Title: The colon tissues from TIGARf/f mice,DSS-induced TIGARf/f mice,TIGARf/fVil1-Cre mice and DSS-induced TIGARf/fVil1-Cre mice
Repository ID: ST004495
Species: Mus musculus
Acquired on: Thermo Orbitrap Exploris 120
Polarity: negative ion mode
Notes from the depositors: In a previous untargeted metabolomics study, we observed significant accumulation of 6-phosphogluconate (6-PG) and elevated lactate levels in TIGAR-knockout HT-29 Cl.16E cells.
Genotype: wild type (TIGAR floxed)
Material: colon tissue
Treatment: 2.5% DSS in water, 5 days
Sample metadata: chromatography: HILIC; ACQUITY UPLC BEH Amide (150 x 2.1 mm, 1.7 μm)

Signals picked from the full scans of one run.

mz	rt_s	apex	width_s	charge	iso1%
337.0629	440	3.3e6	3	1	11
168.0278	440	2.4e6	5	1	6
359.0442	440	2.2e6	3	1	12
375.0182	440	1.1e6	3	1	13
231.0234	441	3.5e6	3	1	7
146.9660	446	4.4e6	33	-	-
132.0303	450	5.6e6	9	1	5
606.0744	467	9.4e6	2	1	20
628.0562	467	2.0e6	2	1	20
662.1019	468	2.4e6	2	1	26
540.0538	468	2.1e6	2	1	18
333.0593	471	1.7e6	2	1	11
96.9601	475	2.6e7	1	-	-
174.9374	475	5.3e6	1	-	-
194.9275	475	3.3e6	1	-	-
252.9147	475	2.4e6	1	-	-
98.9559	475	1.2e6	1	-	-
194.9059	475	5.4e6	2	-	-
116.9286	475	1.1e6	3	-	-
133.0143	476	2.0e6	3	1	4
146.9660	478	3.9e6	6	-	-
565.0478	480	3.3e6	2	1	17
133.0143	483	2.2e6	5	1	5
96.9696	483	1.7e6	2	-	-
78.9590	483	6.0e6	4	-	-
210.0285	483	2.4e6	3	1	4
232.0105	483	1.2e6	6	1	5
146.9660	501	4.1e6	19	-	-
146.9660	507	4.3e6	16	-	-
146.9660	525	4.0e6	12	1	0
305.0687	528	3.3e6	5	2	25
611.1445	528	4.7e6	5	1	25
633.1266	528	1.1e6	5	1	25
146.9660	534	3.6e6	2	-	-
146.9660	593	4.4e6	65	-	-
146.9660	604	4.3e6	53	-	-
146.9660	681	4.3e6	59	-	-
409.3107	699	6.5e6	3	1	31
384.9709	742	1.2e6	95	-	-
146.9660	744	4.9e6	33	-	-
146.9660	746	5.0e6	4	-	-
94.9806	750	2.0e6	5	-	-
154.9474	751	1.8e6	41	-	-
256.9611	752	2.8e6	34	-	-
172.9579	752	1.8e6	45	-	-
292.8915	753	1.6e6	31	-	-
196.9943	753	1.2e6	44	-	-
232.9246	753	4.0e6	41	-	-
119.0170	754	1.5e6	47	-	-
94.9806	754	2.1e6	6	-	-
94.9806	758	1.8e6	34	-	-
85.0043	758	1.5e6	7	-	-
311.1687	766	1.6e6	152	-	-
146.9660	770	2.1e6	8	-	-
73.0295	772	1.7e6	8	-	-
143.1078	774	1.3e6	45	-	-
255.2329	786	3.8e6	83	-	-
73.0295	786	2.7e6	20	-	-
283.2642	786	1.6e6	154	-	-
205.1598	792	1.4e6	62	-	-
146.9660	828	3.1e6	118	-	-
